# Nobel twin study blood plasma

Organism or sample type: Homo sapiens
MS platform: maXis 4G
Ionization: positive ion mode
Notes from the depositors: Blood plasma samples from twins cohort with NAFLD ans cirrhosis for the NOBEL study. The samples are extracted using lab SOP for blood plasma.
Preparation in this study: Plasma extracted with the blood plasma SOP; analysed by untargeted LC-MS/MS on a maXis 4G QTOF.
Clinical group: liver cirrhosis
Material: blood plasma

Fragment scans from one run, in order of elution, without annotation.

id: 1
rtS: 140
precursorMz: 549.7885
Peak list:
- 549.7886   100
- 526.9977   58
- 115.9617   47
- 507.4989   44
- 527.5069   27
- 526.4866   24
- 296.1491   21
- 169.0726   16
- 175.1205   16
- 519.5073   15
- 527.9864   14
- 537.0056   14
- 525.9901   13
- 545.9733   13

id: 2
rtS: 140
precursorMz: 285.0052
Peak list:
- 267.9801   100
- 225.9694   55
- 117.0557   34
- 223.9738   28
- 143.0723   24
- 266.9860   21
- 285.0054   12
- 268.9781   11
- 222.9850   10
- 169.0497   9
- 195.9755   8
- 144.0719   8
- 170.0563   7
- 116.0613   7

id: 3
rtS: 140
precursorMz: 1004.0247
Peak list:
- 943.9893   100
- 83.0224   18
- 444.0364   17
- 944.9816   15
- 677.8317   14
- 503.8997   12
- 676.2684   11
- 400.7927   11
- 434.9142   11
- 139.0932   11
- 434.1920   10
- 894.1553   10
- 456.6568   9
- 522.9946   9

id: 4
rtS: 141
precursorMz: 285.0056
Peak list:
- 267.9793   100
- 225.9682   58
- 143.0726   35
- 265.9810   28
- 117.0569   20
- 223.9691   19
- 268.9820   14
- 285.0061   14
- 145.0486   9
- 266.9841   8
- 239.0029   7
- 187.0636   7
- 159.0854   7
- 224.9721   6

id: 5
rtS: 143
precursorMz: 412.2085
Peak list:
- 412.2082   100
- 104.1078   52
- 184.0722   49
- 194.1177   19
- 321.1119   18
- 391.2802   18
- 331.2326   18
- 171.0289   17
- 356.2097   15
- 205.0142   15
- 323.0409   14
- 337.2031   14
- 105.1038   13
- 206.0183   13

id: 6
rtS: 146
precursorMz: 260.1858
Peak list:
- 260.1872   100
- 85.0270   68
- 144.1041   19
- 201.1147   18
- 220.1005   17
- 199.0411   14
- 194.9865   12
- 217.0147   11
- 153.9557   10
- 211.0160   10
- 201.0046   9
- 213.9721   9
- 128.9679   8
- 159.1210   8

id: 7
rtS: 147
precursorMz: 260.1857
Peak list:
- 260.1868   100
- 85.0287   39
- 201.1089   10
- 86.0305   4
- 258.1750   3
- 102.0860   3
- 218.9443   3
- 194.9907   3
- 237.0253   3
- 186.0323   2
- 241.1043   2
- 124.0065   2
- 131.0716   2
- 176.0993   2

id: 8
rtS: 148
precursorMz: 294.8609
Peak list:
- 223.8219   100
- 193.1393   55
- 294.8652   44
- 102.0921   39
- 123.1165   30
- 293.1856   30
- 263.2375   25
- 202.1072   24
- 143.0934   21
- 184.1332   19
- 249.0090   19
- 232.1622   18
- 250.1584   18
- 230.1459   17

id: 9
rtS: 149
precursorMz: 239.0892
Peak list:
- 239.0891   100
- 189.0715   16
- 197.0229   14
- 80.0513   14
- 107.0239   13
- 144.9580   12
- 148.9848   10
- 156.9963   10
- 211.0211   9
- 149.0536   9
- 200.0008   9
- 107.0844   8
- 232.9700   7
- 236.8996   5

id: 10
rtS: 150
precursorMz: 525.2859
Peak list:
- 525.2868   100
- 505.3164   9
- 128.9836   5
- 418.4633   5
- 117.0720   5
- 280.0273   5
- 220.0268   5
- 511.3343   5
- 298.0734   5
- 331.2282   5
- 85.0269   4
- 355.1541   4
- 409.0793   4
- 485.1981   4

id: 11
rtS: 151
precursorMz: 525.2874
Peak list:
- 525.2876   100
- 507.5041   10
- 195.1414   8
- 80.9476   7
- 233.0286   7
- 266.9026   7
- 223.0277   7
- 498.9979   7
- 324.0716   7
- 326.9719   6
- 509.4897   6
- 123.0411   5
- 119.0179   5
- 415.0177   5

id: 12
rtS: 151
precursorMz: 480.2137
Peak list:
- 480.2143   100
- 285.1215   61
- 194.0818   30
- 287.1164   19
- 331.1396   15
- 152.0656   15
- 241.1031   13
- 276.1422   13
- 242.9261   12
- 357.1561   12
- 315.1492   11
- 342.1335   11
- 358.1702   11
- 228.1161   10

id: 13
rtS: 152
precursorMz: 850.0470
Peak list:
- 808.0001   100
- 850.0449   45
- 809.0027   16
- 339.9405   16
- 675.9807   16
- 676.9894   15
- 608.6985   14
- 319.9306   13
- 810.0059   12
- 215.9633   11
- 452.9412   10
- 790.0271   10
- 165.9401   10
- 721.0538   10

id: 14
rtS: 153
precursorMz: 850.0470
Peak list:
- 808.0026   100
- 850.0552   17
- 675.9749   13
- 227.9234   13
- 317.9413   12
- 655.9821   10
- 297.9351   10
- 141.1119   9
- 228.9090   9
- 733.7031   9
- 155.9823   8
- 359.9528   8
- 758.0100   7
- 187.9447   7

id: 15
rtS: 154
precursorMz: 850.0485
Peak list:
- 807.9962   100
- 850.0464   35
- 809.0049   14
- 227.9222   13
- 245.9334   10
- 655.6868   9
- 299.9318   9
- 173.9952   8
- 676.0011   8
- 695.4498   8
- 243.0304   8
- 130.1010   7
- 818.5082   7
- 496.8369   7

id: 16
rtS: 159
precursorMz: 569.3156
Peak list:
- 569.3154   100
- 173.1284   27
- 167.0804   20
- 129.1030   19
- 200.1049   13
- 533.2185   13
- 498.7495   12
- 110.0725   12
- 168.0425   12
- 379.1107   12
- 514.2791   12
- 183.9966   12
- 276.1712   12
- 488.0149   12

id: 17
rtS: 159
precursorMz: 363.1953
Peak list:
- 86.0955   100
- 132.1007   97
- 159.0942   74
- 110.0720   44
- 130.0615   28
- 352.2074   26
- 170.0592   23
- 239.1092   22
- 361.2296   20
- 165.0752   19
- 190.1307   16
- 303.7870   16
- 87.0989   15
- 225.1452   15

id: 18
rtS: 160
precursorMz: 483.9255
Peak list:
- 132.0998   100
- 159.0887   94
- 86.0963   85
- 87.0985   37
- 133.1073   29
- 142.0640   27
- 367.2213   25
- 294.9160   22
- 440.3830   20
- 190.1412   19
- 379.6833   19
- 337.1948   19
- 309.1816   18
- 481.2525   18

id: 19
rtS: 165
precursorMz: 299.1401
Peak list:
- 299.1405   100
- 211.1216   17
- 225.1016   9
- 255.1167   8
- 153.0618   7
- 211.0884   7
- 79.0524   7
- 157.0557   6
- 223.8200   6
- 270.0937   6
- 282.2634   6
- 297.1516   6
- 257.1351   6
- 212.1329   5

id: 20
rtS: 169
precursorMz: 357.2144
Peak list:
- 357.2151   100
- 250.1573   57
- 216.1225   32
- 159.0672   31
- 143.0939   28
- 202.1036   23
- 123.1186   11
- 115.0411   8
- 217.1279   7
- 173.0783   6
- 128.1063   5
- 199.0601   5
- 341.2391   5
- 82.0718   5

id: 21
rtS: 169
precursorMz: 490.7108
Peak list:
- 490.7076   100
- 110.0721   16
- 169.0748   9
- 434.0101   9
- 486.9636   7
- 159.0891   7
- 130.0645   7
- 145.0819   7
- 417.2083   6
- 218.0251   6
- 317.0210   6
- 444.1213   6
- 386.0224   6
- 405.9659   5

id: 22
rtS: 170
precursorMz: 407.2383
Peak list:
- 287.1987   100
- 128.1058   50
- 245.1880   29
- 407.2388   28
- 288.1994   20
- 86.0963   12
- 230.1435   11
- 129.1072   8
- 246.1877   8
- 323.1969   7
- 174.1129   6
- 389.2306   5
- 195.1196   5
- 287.1607   5

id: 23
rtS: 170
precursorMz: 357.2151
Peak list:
- 357.2142   100
- 250.1534   62
- 216.1235   40
- 143.0937   31
- 202.1068   22
- 197.1436   7
- 84.0810   7
- 337.2254   6
- 307.0807   6
- 123.1106   6
- 160.0656   5
- 101.9907   5
- 81.0521   5
- 228.1311   5

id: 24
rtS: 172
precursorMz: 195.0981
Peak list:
- 195.0991   100
- 135.0428   86
- 113.0626   30
- 136.0862   25
- 87.0932   22
- 177.0932   22
- 125.9628   20
- 139.0757   20
- 161.0939   20
- 83.0077   19
- 138.0680   19
- 151.1134   19
- 142.9997   17
- 155.0276   16

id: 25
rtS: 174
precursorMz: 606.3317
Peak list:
- 606.3316   100
- 86.0955   26
- 159.0874   21
- 541.2886   19
- 531.7723   15
- 130.0611   14
- 237.8956   11
- 173.1236   10
- 245.1865   10
- 203.0213   9
- 502.0871   9
- 171.0748   9
- 297.1685   8
- 603.9224   8

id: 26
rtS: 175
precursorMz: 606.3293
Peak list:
- 606.3287   100
- 159.0920   23
- 475.7319   14
- 527.2106   13
- 174.9431   13
- 540.7863   13
- 157.1079   12
- 354.9578   10
- 405.2046   10
- 547.2198   10
- 224.1764   10
- 501.0680   9
- 125.0837   9
- 362.6929   9

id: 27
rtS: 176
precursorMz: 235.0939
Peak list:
- 235.0939   100
- 193.0284   18
- 79.0498   11
- 151.9372   10
- 151.9769   9
- 179.1026   9
- 205.0760   9
- 182.9036   8
- 189.0098   8
- 231.0198   8
- 133.0637   8
- 154.0480   8
- 135.0424   8
- 190.0964   7

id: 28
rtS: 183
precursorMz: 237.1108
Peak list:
- 165.0888   100
- 191.1130   68
- 201.0748   62
- 108.0551   59
- 198.9875   57
- 123.0418   52
- 197.0824   48
- 80.9476   46
- 197.0349   45
- 164.9583   43
- 195.0721   23
- 118.9209   20

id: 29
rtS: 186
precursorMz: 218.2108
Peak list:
- 218.2144   100
- 125.9834   11
- 150.9884   11
- 135.9435   10
- 153.9779   10
- 194.9999   10
- 177.0411   9
- 152.9997   9
- 156.1715   8
- 88.0731   8
- 178.9879   8
- 179.0693   8
- 208.0164   8
- 111.0815   8

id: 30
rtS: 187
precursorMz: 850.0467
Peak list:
- 808.0027   100
- 850.0518   23
- 809.0104   12
- 164.9599   10
- 807.9107   8
- 248.9234   7
- 247.9305   7
- 393.1093   7
- 228.1298   6
- 229.9219   6
- 389.9176   6
- 244.9211   6
- 789.3071   6
- 254.9480   6

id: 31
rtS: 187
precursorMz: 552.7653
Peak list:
- 526.9956   100
- 527.9887   31
- 150.9636   23
- 480.9850   21
- 527.4867   21
- 295.1951   20
- 208.1068   20
- 217.9698   20
- 388.4042   20
- 301.0052   19
- 228.1749   19
- 201.1212   18
- 154.9992   17
- 248.1342   17

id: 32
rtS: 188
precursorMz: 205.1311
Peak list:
- 205.1331   100
- 178.1218   14
- 196.1326   11
- 163.1108   11
- 165.0894   9
- 95.9215   8
- 143.1080   7
- 120.9779   7
- 145.0168   6
- 139.0045   6
- 185.9692   6
- 143.9985   6
- 118.9432   5
- 169.0855   5

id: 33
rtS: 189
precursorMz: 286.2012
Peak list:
- 286.2030   100
- 85.0269   43
- 125.0952   18
- 227.1334   11
- 133.0379   11
- 184.9690   11
- 194.9588   11
- 227.0541   11
- 254.9713   11
- 261.0433   10
- 129.0774   10
- 105.0322   9
- 195.0869   9
- 205.0009   9

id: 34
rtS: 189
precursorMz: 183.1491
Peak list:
- 156.1375   100
- 183.1505   84
- 159.9678   18
- 97.9669   11
- 157.1395   10
- 98.9689   4
- 139.9795   4
- 166.1302   4
- 169.9960   4
- 154.1107   4
- 165.0662   4
- 181.0898   3
- 123.0800   3
- 131.9734   3

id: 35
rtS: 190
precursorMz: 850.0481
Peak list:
- 808.0071   100
- 809.0084   25
- 850.0545   18
- 675.9638   16
- 299.9217   12
- 583.9709   12
- 238.9680   10
- 383.9500   9
- 227.9234   9
- 635.9672   9
- 247.9386   9
- 255.9931   8
- 339.9359   8
- 493.1210   8

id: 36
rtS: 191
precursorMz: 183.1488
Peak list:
- 183.1508   100
- 156.1395   92
- 159.9693   74
- 141.9584   50
- 113.9639   42
- 157.1424   23
- 97.9673   17
- 117.8632   14
- 98.9742   12
- 85.0604   12
- 159.0450   12
- 146.0601   11
- 136.9248   11
- 160.0617   11

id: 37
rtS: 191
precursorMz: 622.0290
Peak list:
- 622.0275   100
- 540.0103   11
- 287.9464   6
- 393.9717   6
- 243.9400   5
- 291.9359   5
- 413.9713   4
- 227.8967   4
- 246.9225   3
- 332.9308   3
- 351.9626   3
- 477.9846   3
- 269.9410   3
- 391.9741   3

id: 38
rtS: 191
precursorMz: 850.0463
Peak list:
- 808.0032   100
- 850.0447   18
- 451.9561   14
- 313.1163   12
- 245.9384   11
- 227.9258   9
- 809.0555   9
- 303.1304   9
- 175.9870   9
- 531.2494   9
- 409.0094   8
- 737.8531   8
- 174.9866   8
- 248.9134   8

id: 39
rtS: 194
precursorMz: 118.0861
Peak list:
- 118.0876   100
- 113.9622   15
- 103.0010   3

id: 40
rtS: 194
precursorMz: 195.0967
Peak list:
- 195.0992   100
- 159.9704   52
- 156.9684   34
- 128.0250   32
- 139.0633   31
- 121.0645   30
- 136.0084   29
- 154.1190   25
- 180.9099   18
- 151.1505   14

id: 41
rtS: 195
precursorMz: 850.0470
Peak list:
- 808.0073   100
- 809.0004   22
- 675.9692   14
- 573.9994   9
- 285.1182   8
- 671.7798   7
- 183.9530   7
- 327.9771   7
- 261.0150   7
- 226.0112   7
- 320.1958   7
- 297.9278   6
- 299.9308   6
- 355.4391   6

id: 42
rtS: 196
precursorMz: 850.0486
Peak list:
- 807.9951   100
- 850.0496   32
- 675.9692   15
- 168.0325   9
- 228.9237   9
- 809.0082   9
- 317.9323   8
- 319.9299   7
- 214.1201   7
- 339.2335   7
- 511.8114   7
- 412.9682   6
- 632.9715   6
- 454.9147   6

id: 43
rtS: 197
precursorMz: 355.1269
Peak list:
- 355.1294   100
- 323.0990   37
- 353.1945   7
- 245.1073   7
- 102.0959   6
- 222.0044   6
- 199.0773   6
- 283.2405   5
- 293.0700   5
- 316.0844   5
- 306.2205   5
- 211.1313   5
- 104.1034   5
- 184.9818   5

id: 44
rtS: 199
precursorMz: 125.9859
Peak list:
- 84.9592   100
- 87.0054   24
- 88.0223   16
- 119.0016   14
- 102.9727   14
- 110.9734   13
- 112.0051   13
- 85.9617   12
- 88.0855   5

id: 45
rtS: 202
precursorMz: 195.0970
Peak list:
- 195.0996   100
- 135.0444   36
- 174.0462   28
- 140.0344   20
- 153.9594   20
- 184.0407   19
- 133.1017   19
- 139.0684   19
- 171.0712   19
- 86.0984   18
- 168.1062   18
- 170.9758   18
- 148.1107   18
- 191.0561   18

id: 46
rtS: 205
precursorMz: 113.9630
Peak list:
- 113.9634   100
- 88.0151   10
- 95.0166   9
- 90.9478   8

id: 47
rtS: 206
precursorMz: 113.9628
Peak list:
- 113.9617   100
- 97.9864   14
- 100.0287   11
- 90.9485   11

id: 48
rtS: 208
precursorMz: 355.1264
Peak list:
- 323.0993   100
- 355.1283   69
- 324.1006   27
- 279.1110   16
- 325.0997   8
- 184.9895   8
- 310.1840   7
- 151.0670   7
- 210.9298   7
- 271.0947   6
- 111.0798   6
- 192.9579   6
- 228.0294   6
- 311.9232   5

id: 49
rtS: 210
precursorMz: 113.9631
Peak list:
- 113.9627   100
- 90.9492   13
- 97.0272   11

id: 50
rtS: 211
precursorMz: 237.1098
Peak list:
- 237.1108   100
- 177.0919   8
- 210.9207   7
- 189.0220   7
- 163.0770   7
- 221.1513   7
- 154.0957   6
- 195.1201   6
- 178.0892   6
- 235.0901   6
- 219.1410   6
- 208.0577   6
- 194.9904   5
- 235.1315   5

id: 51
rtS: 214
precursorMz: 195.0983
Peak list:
- 138.0679   100
- 141.0548   68
- 95.0459   67
- 136.0762   60
- 178.0862   55
- 154.1139   53
- 113.9656   33
- 144.9807   33
- 167.0723   18

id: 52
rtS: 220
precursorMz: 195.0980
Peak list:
- 195.0987   100
- 135.0421   54
- 188.8023   38
- 124.0662   37
- 155.9650   29
- 179.1407   29
- 172.9913   27
- 135.0907   26
- 159.0063   25
- 154.9661   24
- 190.9852   23
- 138.0637   21
- 107.0834   17
- 178.0524   16

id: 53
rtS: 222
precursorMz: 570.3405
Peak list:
- 184.0726   100
- 570.3420   52
- 104.1090   30
- 552.3247   26
- 304.7863   21
- 86.0496   19
- 193.0439   18
- 125.0001   18
- 474.7326   15
- 545.1685   15
- 93.0701   14
- 451.0951   13
- 115.0530   13
- 443.8486   13

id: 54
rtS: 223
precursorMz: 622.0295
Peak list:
- 622.0294   100
- 540.0149   14
- 477.9865   7
- 227.9256   6
- 309.9478   5
- 227.9872   4
- 558.0064   4
- 372.9246   4
- 248.9137   4
- 291.9460   3
- 216.2719   3
- 331.9484   3
- 394.9789   3
- 274.9362   3

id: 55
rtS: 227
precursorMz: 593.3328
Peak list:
- 344.1717   100
- 343.1653   86
- 593.3357   62
- 345.1773   24
- 285.1560   21
- 591.3160   17
- 468.2474   9
- 211.1229   9
- 212.1281   8
- 271.1441   6
- 225.1377   5
- 164.0690   4
- 226.1411   4
- 269.1303   4

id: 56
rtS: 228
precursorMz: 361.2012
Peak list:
- 361.2024   100
- 163.1105   12
- 245.1331   7
- 322.9753   7
- 300.1804   7
- 319.9441   6
- 174.9836   6
- 164.1126   6
- 214.0941   6
- 120.9931   6
- 298.9929   6
- 254.9915   5
- 135.0788   5
- 122.0660   5

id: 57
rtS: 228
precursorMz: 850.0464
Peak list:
- 808.0057   100
- 850.0416   24
- 676.9900   15
- 411.9522   14
- 245.9388   13
- 809.0084   12
- 327.0854   11
- 365.2404   11
- 346.6548   11
- 630.8742   11
- 593.3400   11
- 675.9866   11
- 292.9310   10
- 623.0964   10

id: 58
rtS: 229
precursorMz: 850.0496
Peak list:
- 808.0119   100
- 850.0509   26
- 80.9482   11
- 808.9940   10
- 222.8291   10
- 807.9432   10
- 419.1950   9
- 675.9843   9
- 807.6236   9
- 655.9787   9
- 368.0922   9
- 775.1290   9
- 632.1647   8
- 185.0888   8

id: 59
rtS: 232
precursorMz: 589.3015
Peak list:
- 343.1637   100
- 589.3062   99
- 184.0763   36
- 586.3951   23
- 348.1403   21
- 565.5427   20
- 271.1456   20
- 287.1344   20
- 344.1676   19
- 180.0984   19
- 265.1282   19
- 464.2251   19
- 575.4011   18
- 268.1352   18

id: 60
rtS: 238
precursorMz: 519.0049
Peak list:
- 507.5017   100
- 269.1153   30
- 498.4885   30
- 468.0017   27
- 371.0152   23
- 395.4738   22
- 341.9884   22
- 457.9656   22
- 515.0521   19
- 313.9125   18
- 446.8906   18
- 451.9637   18
- 276.9972   18
- 309.1897   18

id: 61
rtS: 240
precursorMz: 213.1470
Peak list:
- 213.1460   100
- 84.9593   19
- 181.1174   10
- 124.0460   9
- 211.1587   9
- 149.1330   7
- 95.0506   7
- 98.0665   7
- 131.9239   7
- 158.8449   7
- 106.0708   6
- 115.0750   6
- 209.0275   6
- 186.9971   6

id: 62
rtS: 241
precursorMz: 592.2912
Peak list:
- 532.2744   100
- 184.0722   92
- 533.2851   58
- 574.2822   41
- 375.1576   37
- 120.0825   35
- 265.0936   35
- 343.1645   32
- 590.4138   32
- 255.2152   30
- 403.0456   26
- 576.2769   25
- 213.1604   24
- 238.1232   24

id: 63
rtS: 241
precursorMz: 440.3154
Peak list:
- 440.3170   100
- 424.1474   11
- 425.2871   9
- 292.9301   8
- 196.0966   7
- 232.9920   7
- 295.1961   7
- 232.0605   7
- 276.9398   7
- 307.0933   7
- 331.2196   7
- 387.0903   7
- 191.1017   7
- 341.9235   7

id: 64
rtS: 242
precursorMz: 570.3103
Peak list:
- 570.3104   100
- 510.2898   32
- 184.0747   27
- 430.3344   24
- 255.2172   21
- 511.2932   17
- 412.3351   16
- 463.2531   16
- 353.1692   16
- 394.3085   16
- 355.0339   15
- 393.0273   15
- 165.0942   14
- 347.1928   14

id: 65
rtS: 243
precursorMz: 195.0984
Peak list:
- 135.0459   100
- 154.0128   93
- 156.0244   67
- 80.9373   66
- 150.9609   60
- 123.0448   55
- 153.0256   55
- 137.0949   50
- 152.9675   45
- 166.0589   41
- 181.9798   38
- 153.0649   36

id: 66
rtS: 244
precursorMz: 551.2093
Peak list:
- 375.1816   100
- 526.9919   67
- 551.2133   50
- 507.4988   17
- 527.4983   14
- 115.9603   13
- 518.5213   13
- 376.1961   12
- 454.2868   11
- 473.0740   11
- 540.3795   11
- 483.0780   10
- 370.3160   10
- 424.6670   10

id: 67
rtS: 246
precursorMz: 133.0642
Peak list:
- 133.0636   100
- 86.0965   8
- 87.0976   7
- 82.1056   7
- 109.0675   6
- 104.0038   6
- 122.0146   5
- 128.9503   5
- 90.9022   4

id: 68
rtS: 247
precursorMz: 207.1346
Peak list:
- 207.1357   100
- 99.0711   12
- 125.0030   11
- 106.9980   10
- 141.0145   10
- 191.0566   10
- 148.0878   9
- 189.1039   9
- 84.9593   9
- 172.0833   9
- 164.1174   9
- 186.0029   9
- 102.9662   8
- 139.0640   8

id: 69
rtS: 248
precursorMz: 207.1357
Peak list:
- 207.1333   100
- 164.1170   23
- 91.0569   22
- 137.0407   16
- 174.0657   15
- 125.0979   15
- 80.9531   13
- 180.0881   13
- 190.0849   13
- 191.0674   13
- 109.1024   12
- 135.0826   12
- 141.9719   10
- 125.9841   10

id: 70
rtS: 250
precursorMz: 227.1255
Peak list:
- 227.1266   100
- 84.9580   15
- 123.0823   10
- 83.0871   9
- 142.9677   9
- 127.0895   8
- 125.0551   8
- 128.9462   7
- 132.9379   7
- 156.0620   7
- 185.0954   7
- 108.0882   7
- 114.9517   7
- 210.1516   7

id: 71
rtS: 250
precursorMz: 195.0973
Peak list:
- 135.0441   100
- 110.0755   47
- 113.9640   45
- 138.0691   44
- 155.0344   43
- 131.9704   37
- 177.1098   27
- 162.0520   23
- 189.0367   21
- 83.9277   16

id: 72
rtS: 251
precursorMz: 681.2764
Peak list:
- 299.1388   100
- 429.1653   85
- 300.1396   23
- 285.1241   20
- 649.2475   16
- 225.1048   13
- 430.1711   13
- 267.1081   10
- 254.1157   10
- 369.1424   9
- 406.1868   8
- 411.1548   8
- 412.1591   8
- 370.1482   8

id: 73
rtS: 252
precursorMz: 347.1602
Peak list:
- 347.1625   100
- 174.0907   47
- 329.1538   44
- 231.1108   39
- 232.1180   35
- 212.0936   33
- 217.0995   30
- 136.0744   27
- 315.1259   26
- 241.0922   26
- 330.1560   25
- 115.0361   24
- 189.0999   24
- 95.0489   23

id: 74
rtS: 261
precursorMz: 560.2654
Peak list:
- 560.2613   100
- 384.1281   13
- 214.0726   9
- 557.2905   8
- 558.2287   8
- 225.1496   8
- 393.1100   7
- 319.9202   7
- 176.9315   6
- 183.9515   6
- 241.1481   6
- 304.1624   6
- 557.2247   6
- 386.0954   6

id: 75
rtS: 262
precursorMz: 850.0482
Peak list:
- 808.0028   100
- 516.1793   12
- 808.9993   9
- 473.2759   9
- 374.9998   7
- 845.4432   7
- 146.0265   7
- 319.9301   7
- 659.0254   7
- 248.9147   6
- 159.9265   6
- 584.2157   6
- 163.1047   6
- 185.9410   6

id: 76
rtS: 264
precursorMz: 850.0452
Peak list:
- 808.0032   100
- 675.9869   22
- 175.9899   19
- 236.9590   19
- 809.0209   19
- 278.9087   15
- 850.0439   14
- 360.2255   13
- 245.9368   13
- 573.2726   13
- 255.1107   12
- 415.2077   12
- 563.9554   12
- 120.0801   12

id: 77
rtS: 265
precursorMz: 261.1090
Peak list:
- 261.1082   100
- 219.0308   13
- 143.0005   12
- 128.9860   10
- 141.0910   9
- 145.0660   9
- 176.9792   8
- 196.9611   8
- 95.0916   7
- 98.9719   7
- 101.0232   7
- 203.0617   7
- 80.9488   7
- 193.0004   7

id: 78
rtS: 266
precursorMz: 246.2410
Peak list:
- 246.2410   100
- 227.1830   48
- 226.1779   30
- 181.0389   24
- 124.0850   22
- 195.1324   20
- 228.2343   20
- 182.0457   18
- 205.0764   15
- 176.0382   15
- 138.9670   14
- 179.0717   14
- 164.1434   13
- 204.9576   13

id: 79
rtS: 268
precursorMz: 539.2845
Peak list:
- 507.4998   100
- 539.2853   52
- 498.4872   40
- 363.2533   39
- 510.0069   29
- 361.2003   22
- 502.5554   22
- 364.2542   21
- 159.0350   20
- 499.0055   19
- 157.0303   17
- 402.1639   17
- 421.2051   17
- 532.4963   17

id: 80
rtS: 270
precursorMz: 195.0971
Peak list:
- 195.0936   100
- 135.0384   80
- 135.1135   56
- 165.0084   51
- 161.1365   43
- 93.0738   41
- 136.0458   38
- 138.0656   35
- 113.9602   34
- 176.1451   11

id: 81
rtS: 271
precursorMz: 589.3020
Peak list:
- 589.3017   100
- 464.2199   45
- 466.2326   33
- 346.1954   28
- 184.0715   26
- 465.2277   25
- 299.1432   21
- 333.1848   13
- 297.1251   12
- 421.2368   12
- 406.2116   11
- 334.1858   10
- 348.2042   9
- 405.2032   8

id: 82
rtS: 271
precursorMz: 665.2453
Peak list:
- 315.1324   100
- 333.1093   99
- 315.0980   55
- 291.0977   38
- 443.1436   36
- 187.0845   36
- 233.0917   33
- 461.1532   30
- 188.0731   30
- 205.0968   26
- 232.0891   22
- 238.1049   16
- 611.1176   15
- 227.1218   15

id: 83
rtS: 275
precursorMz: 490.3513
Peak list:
- 490.3490   100
- 161.1357   40
- 430.3285   39
- 297.2541   20
- 431.3325   19
- 395.3081   17
- 273.2184   16
- 202.1122   15
- 202.1660   14
- 221.9660   14
- 432.2861   14
- 140.9928   14
- 326.0643   13
- 188.0317   13

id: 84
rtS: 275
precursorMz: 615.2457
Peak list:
- 582.2510   100
- 583.2578   65
- 299.1339   35
- 189.1038   24
- 615.2477   22
- 227.1146   18
- 442.1840   17
- 563.5739   17
- 233.0026   15
- 529.2186   15
- 253.9492   14
- 86.8915   14
- 446.7009   14
- 299.1669   14

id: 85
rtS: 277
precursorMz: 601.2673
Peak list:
- 299.1386   100
- 184.0708   45
- 564.3171   40
- 303.1349   34
- 300.1436   23
- 225.1001   21
- 583.3091   17
- 301.1579   16
- 376.1315   14
- 301.1198   13
- 599.2382   13
- 125.0005   11
- 464.2264   11
- 212.9759   10

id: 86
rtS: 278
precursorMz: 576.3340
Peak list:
- 184.0732   100
- 124.9994   39
- 540.3151   24
- 558.3124   17
- 559.3195   15
- 246.9134   15
- 557.3169   14
- 297.0169   14
- 359.8825   12
- 556.2888   12
- 151.1501   11
- 541.3168   11
- 303.1296   11
- 282.1046   10

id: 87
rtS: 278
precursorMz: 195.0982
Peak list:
- 195.0947   100
- 138.0665   37
- 173.0483   31
- 126.0671   25
- 154.9671   19
- 183.0756   19
- 115.9540   17
- 178.1340   17
- 163.0394   15
- 135.0420   14
- 177.0841   14
- 179.0087   13
- 115.9194   11
- 175.0796   8

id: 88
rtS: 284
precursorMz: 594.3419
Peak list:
- 184.0735   100
- 594.3467   95
- 592.3132   58
- 125.0003   24
- 592.2394   23
- 344.1646   20
- 104.1091   19
- 576.3159   19
- 392.1736   18
- 583.5059   18
- 109.1021   17
- 287.1412   17
- 539.1559   16
- 382.8140   15

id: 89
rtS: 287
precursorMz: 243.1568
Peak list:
- 243.1560   100
- 220.0604   10
- 215.0809   7
- 225.1175   7
- 123.0778   7
- 173.1322   7
- 155.9897   7
- 178.9995   6
- 104.8510   6
- 214.0404   6
- 109.0999   6
- 218.9970   5
- 181.1571   5
- 228.1306   5

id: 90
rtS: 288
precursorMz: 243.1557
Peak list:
- 243.1576   100
- 197.0178   11
- 113.9663   8
- 118.0770   7
- 173.2218   7
- 165.0059   7
- 179.0032   6
- 211.2012   6
- 117.0684   6
- 220.9650   4
- 144.9519   4

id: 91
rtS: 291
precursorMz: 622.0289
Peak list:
- 622.0276   100
- 414.3009   41
- 432.3064   17
- 540.0100   11
- 158.0797   6
- 321.2567   6
- 339.2668   5
- 475.9883   5
- 291.9432   4
- 245.9382   4
- 413.9786   4
- 215.1769   4
- 289.9396   3
- 540.9974   3
